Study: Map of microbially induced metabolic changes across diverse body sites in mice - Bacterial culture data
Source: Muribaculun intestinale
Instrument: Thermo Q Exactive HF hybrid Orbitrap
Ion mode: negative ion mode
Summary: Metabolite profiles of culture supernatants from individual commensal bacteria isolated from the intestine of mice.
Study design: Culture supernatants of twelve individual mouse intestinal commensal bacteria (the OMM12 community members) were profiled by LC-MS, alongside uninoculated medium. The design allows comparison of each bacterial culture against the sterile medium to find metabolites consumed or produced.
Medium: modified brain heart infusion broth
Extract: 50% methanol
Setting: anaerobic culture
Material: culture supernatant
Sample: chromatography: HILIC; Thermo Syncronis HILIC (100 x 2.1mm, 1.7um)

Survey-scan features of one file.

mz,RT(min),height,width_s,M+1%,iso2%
328.113,5.46,1.5e4,6,-,-
560.234,5.46,1.5e4,4,-,-
289.040,5.46,1.4e4,6,-,-
257.818,5.46,1.3e4,5,-,-
334.116,5.46,1.2e4,3,-,-
350.095,5.46,1.2e4,4,-,-
530.190,5.47,2.6e4,4,-,-
311.085,5.47,2.2e4,6,-,-
629.265,5.47,1.6e4,4,-,-
180.812,5.48,4.4e4,8,-,-
272.748,5.48,3.5e4,7,-,-
366.088,5.48,2.6e4,4,-,-
140.985,5.48,2.0e4,63,-,-
412.035,5.48,2.0e4,4,-,-
443.249,5.48,1.8e4,4,-,-
410.037,5.48,1.7e4,4,-,-
182.810,5.48,1.6e4,8,-,-
344.145,5.48,1.5e4,6,-,-
393.107,5.48,1.1e4,3,-,-
270.750,5.49,1.1e5,6,-,-
356.127,5.49,1.1e5,5,15,4
224.762,5.49,9.8e4,4,-,-
274.056,5.49,8.7e4,5,-,-
203.819,5.49,8.3e4,6,-,-
268.752,5.49,8.3e4,6,-,-
305.080,5.49,7.3e4,4,10,-
220.766,5.49,5.3e4,4,-,-
258.981,5.49,4.7e4,6,-,-
328.150,5.49,4.5e4,6,15,-
226.760,5.49,2.0e4,4,-,-
443.140,5.49,1.5e4,4,-,-
148.904,5.49,1.1e4,4,-,-
265.043,5.50,4.1e4,4,12,-
260.979,5.50,3.9e4,7,-,-
204.790,5.50,2.0e4,5,-,-
171.029,5.50,1.3e4,6,-,-
146.906,5.50,1.2e4,4,-,-
180.813,5.52,4.3e4,8,-,-
369.176,5.52,2.1e4,4,-,-
206.789,5.52,1.6e4,5,-,-
